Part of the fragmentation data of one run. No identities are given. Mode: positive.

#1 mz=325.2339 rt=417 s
165.0387	6
209.0797	8
211.0954	36
255.1020	100
279.1340	6
307.1136	12

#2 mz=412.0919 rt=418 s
298.1329	10
311.1577	7
322.3373	5
323.1630	26
324.1252	4
329.9588	29
337.2569	10
350.2514	4
352.0486	7
366.1234	10
368.3280	10
369.1502	8
376.2057	7
377.1451	11
382.2118	7
389.8120	7
393.3299	14
394.1898	82
395.1497	100
396.0145	6

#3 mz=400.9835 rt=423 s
201.0931	9
213.0576	7
227.1854	7
233.1376	6
283.1825	8
286.9819	16
299.1018	15
300.1188	22
311.2166	8
312.2906	4
327.0222	12
329.1943	6
331.1755	11
341.1821	5
354.1319	7
355.2587	15
359.2888	6
359.9588	5
365.2504	14
369.1569	4
371.1912	54
373.2127	7
382.4560	28
383.2069	100
384.1836	28
385.9228	27
392.0197	10
392.8002	9

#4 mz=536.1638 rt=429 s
91.0571	4
149.0445	53
167.0549	18
221.0839	10
223.0630	7
225.0427	7
239.0945	5
281.0504	60
299.0609	100
341.0171	7
344.9755	34
359.0274	12
415.0348	12
520.9167	16

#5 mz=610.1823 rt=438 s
91.0574	4
149.0446	13
167.0548	4
221.0838	25
239.0944	13
281.0503	11
285.0088	35
299.0609	21
344.9757	7
355.0690	100
400.9827	9
415.0340	7
418.9925	6

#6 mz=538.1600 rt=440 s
149.0444	52
150.0430	9
151.0415	14
167.0547	17
221.0836	10
225.0479	8
266.8900	6
281.0502	40
282.0506	19
283.0476	39
299.0610	61
300.0620	28
301.0579	63
344.9752	12
345.9766	12
346.9727	28
361.0258	8
378.8859	13
417.0319	15
460.9500	100
461.9509	7
462.9272	13
478.9599	17
480.9369	8
502.0114	8
520.0200	9
521.9176	57
522.9153	43

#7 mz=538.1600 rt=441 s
281.0234	6
283.0099	10
477.8152	13
496.8265	16
497.8360	7
505.1052	31
514.8525	5
519.4902	9
520.1244	32
521.1246	100
521.9067	5
528.8894	5

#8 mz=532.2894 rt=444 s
391.2583	8
411.1652	8
417.8975	17
427.1660	9
445.2126	23
471.5721	10
472.2779	17
478.9506	10
488.4019	11
489.5585	8
490.7700	22
491.8798	11
496.2324	8
497.2058	24
501.1682	18
502.2254	52
503.1234	9
504.1244	15
509.9033	7
513.4718	19
514.3114	86
515.2359	100
516.1497	9
521.5426	8
523.1174	37
523.7776	21
524.4407	7
525.8411	9

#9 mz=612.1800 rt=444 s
149.0443	15
151.0427	6
158.9631	17
187.9176	6
216.0134	6
221.0829	28
222.0848	9
223.0800	10
239.0939	14
270.7671	6
281.0511	13
285.0087	29
286.0071	11
287.0072	21
299.0609	15
301.0579	13
355.0696	63
356.0693	28
357.0662	100
395.1439	6
400.9746	6
402.9778	11
417.0339	10
432.3313	6
452.2313	7
501.3773	6
534.9624	9
595.9283	12

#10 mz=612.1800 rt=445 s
221.0910	5
281.0425	4
283.0896	5
355.0257	69
356.0472	40
357.0569	100
371.1437	5
373.1584	6
498.1682	8
499.1554	6
568.3766	5
570.8938	6
577.1757	11
579.1897	10
582.2222	5
594.4104	38
595.2849	36
596.0811	6
600.8007	17

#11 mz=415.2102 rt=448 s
119.0362	100
126.9674	7
133.0085	5
277.0718	6
295.0980	27
397.1490	10

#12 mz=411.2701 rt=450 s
99.0804	10
133.0645	13
163.0723	28
165.0876	2
177.0881	13
179.1037	3
209.1143	16
211.0750	2
223.1298	29
231.1347	9
233.1509	3
243.1338	2
261.1455	32
263.1608	19
265.1216	2
267.1560	5
275.1616	2
277.1767	7
289.1784	2
307.1873	33
321.2030	11
327.0782	4
335.2173	2
353.2294	6
365.2286	41
367.2443	11
394.0811	7
411.2706	100

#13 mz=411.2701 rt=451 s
132.9782	11
261.0887	10
265.1493	16
267.1449	9
271.1033	5
297.1630	13
307.2074	6
311.2216	4
317.0429	6
321.2435	8
327.1548	5
328.0295	5
329.0789	9
351.1302	6
355.2217	7
365.2195	96
366.2489	6
367.1957	9
369.1901	12
369.9526	9
375.2757	17
376.3295	5
381.2458	5
383.2862	10
393.2132	100
394.2414	23
402.2041	8
402.8866	10

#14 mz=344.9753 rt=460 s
95.0854	4
106.0861	11
155.0703	11
173.0806	11
174.8982	11
185.1172	11
225.1115	6
237.1451	5
255.2277	5
268.8845	7
268.9777	18
269.9773	18
270.2782	18
281.1555	5
285.0095	7
286.0082	9
286.8947	7
288.2886	100
289.2915	13
308.0614	12
309.0614	17
317.0934	8
318.6676	4
326.0717	43
327.0720	72
327.1531	5
344.9785	8

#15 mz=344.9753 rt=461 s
240.9757	15
242.0977	4
288.2446	8
289.2981	4
299.1803	5
309.2140	5
326.1213	15
327.1299	100
328.2109	20
328.9701	7

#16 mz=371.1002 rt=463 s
91.0573	12
130.0861	8
133.0858	9
149.0445	5
151.0727	10
165.0880	43
166.0804	4
166.0926	17
195.0986	12
196.1026	8
213.1586	6
215.1745	20
221.1512	6
231.1334	5
233.1502	21
255.1552	7
256.1592	14
268.9785	6
285.0089	100
299.0599	5
301.0581	5
301.1168	25
328.0778	5
343.0710	16
353.1736	7
355.0692	34

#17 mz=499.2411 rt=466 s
191.0579	26
365.1579	6
367.2432	5
385.1700	12
386.2422	5
405.1002	6
413.2954	11
425.2330	6
429.2572	6
431.1769	81
439.1938	12
442.4189	5
443.3298	12
453.2419	17
455.2437	11
457.8532	27
463.1904	17
464.2332	11
467.4354	7
469.1012	17
481.2385	100
482.1396	40
483.0439	7
484.7236	4
487.4809	6
488.0875	5
490.1009	10
490.9495	11

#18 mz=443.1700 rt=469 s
111.0441	7
119.0852	48
129.0542	5
131.0487	5
133.0644	100
135.0801	6
147.0440	13
149.0592	8
158.9635	42
163.0384	19
233.1497	7
245.1503	9
302.8726	4
383.2150	67
396.8582	16
413.2263	17
425.1003	6

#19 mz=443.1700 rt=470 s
119.0225	41
132.9909	12
158.9155	29
279.0522	18
290.9904	5
293.0567	27
309.0553	34
323.0652	4
329.0048	4
383.1907	17
397.1441	7
401.7813	21
402.8901	6
413.1833	57
419.8952	5
424.4455	9
425.1551	100
426.1796	13
434.0279	4
434.8935	10
443.1660	6

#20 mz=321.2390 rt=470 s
121.0282	4
139.0723	5
151.0724	20
169.0830	6
181.0829	6
209.1142	15
221.1506	18
233.1504	5
251.1611	100
279.1925	9
302.2688	4
321.2390	56

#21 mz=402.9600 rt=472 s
101.0368	1
133.0640	1
174.1582	1
223.8150	1
229.7917	1
233.1506	1
234.1539	1
270.2792	3
283.2624	12
284.2655	2
289.1351	4
315.1324	2
327.9669	2
332.1692	1
333.1610	5
344.9762	9
345.9750	6
346.9726	1
347.1386	2
365.2296	1
365.2668	1
384.0606	3
385.0564	2
386.9287	7
402.9565	100

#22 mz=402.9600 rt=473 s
270.3170	7
283.2905	26
289.1148	11
309.0169	9
315.1844	7
321.1429	10
329.1036	6
331.1692	7
332.1768	6
333.1139	14
343.1454	5
347.1809	10
357.2241	17
358.1789	5
359.1634	14
361.1469	7
365.3501	5
366.4361	8
367.2027	15
371.2686	10
372.2962	5
373.1574	5
375.2104	7
384.3504	27
385.1766	100
386.0909	31
386.9772	6
387.9133	26

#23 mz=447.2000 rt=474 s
119.0687	5
151.0892	6
279.0269	4
297.0281	5
307.1404	4
313.1468	6
343.0533	4
387.2213	6
401.2300	10
405.8728	7
411.2086	4
417.2154	12
428.4940	5
429.1745	53
430.1380	21
431.0644	100
431.6812	5
438.5287	7

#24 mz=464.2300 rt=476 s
125.9438	4
175.1380	7
189.1067	8
201.1925	5
208.0588	8
229.1693	4
243.1600	6
288.1458	4
314.1793	5
321.2867	16
328.1360	6
330.1090	4
339.2006	100
339.8447	9
342.2052	8
354.2304	6
368.2086	6
369.9974	5
382.1951	22
403.9615	7
408.1373	14
418.1903	8
421.2201	6
429.1735	11
446.1459	92
447.1418	86
456.4464	5
464.2282	8

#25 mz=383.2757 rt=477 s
165.0881	100
181.1193	4
209.1142	17
247.1663	10
269.1717	46
313.1978	5
383.2756	11

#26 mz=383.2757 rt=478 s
165.1119	28
209.0948	26
247.1566	10
269.1902	100
313.1836	47
337.2192	6
365.2065	5

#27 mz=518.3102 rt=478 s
102.1283	9
119.0853	36
133.0644	20
135.0792	17
141.0944	8
156.0122	8
176.0700	10
203.8705	8
215.0911	19
233.1494	16
261.0948	14
276.7624	7
305.9254	8
309.9565	8
315.1067	100
357.1170	17
377.2301	10
385.2050	9
387.2091	12
433.7101	8
442.1892	17
490.1004	32
501.0718	86

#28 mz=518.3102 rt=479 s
377.3114	15
416.2060	6
418.2383	5
420.1901	5
431.2881	28
442.1683	87
443.2839	6
445.1797	8
455.2547	9
458.0789	8
459.1408	6
462.3283	12
472.3181	17
474.2559	10
476.7330	24
477.9362	44
482.2820	5
483.2145	25
488.3530	24
489.2967	7
490.2085	9
496.0395	13
500.3250	76
501.2196	100
501.8722	13
507.3232	16
509.0876	18
509.7805	11

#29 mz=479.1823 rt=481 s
119.0212	78
199.1175	5
211.1476	5
251.0936	55
279.0749	43
343.1095	14
345.1187	8
361.0793	37
365.0636	8
397.1222	44
419.1014	20
437.9326	4
438.9023	5
443.1023	5
444.1691	6
449.1513	18
461.1155	100
462.0837	40
462.8968	8
470.0525	8

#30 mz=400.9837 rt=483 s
236.8487	7
265.0302	9
281.1869	6
287.1447	5
300.1314	5
318.9623	100
331.1133	19
337.0554	8
355.1434	7
357.1685	4
365.2618	11
371.1382	6
382.2745	10
383.1773	47
384.0642	9
386.0183	11

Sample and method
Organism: Homo sapiens
Mass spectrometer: LTQ Orbitrap Velos
Preparation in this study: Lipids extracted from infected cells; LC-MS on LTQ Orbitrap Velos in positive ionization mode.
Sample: strain: 2B4; material: cells; time: 60 h post-infection; dose: MOI 5; treatment: mock infection; method: lipidomics, positive ionization, LTQ Orbitrap Velos
Data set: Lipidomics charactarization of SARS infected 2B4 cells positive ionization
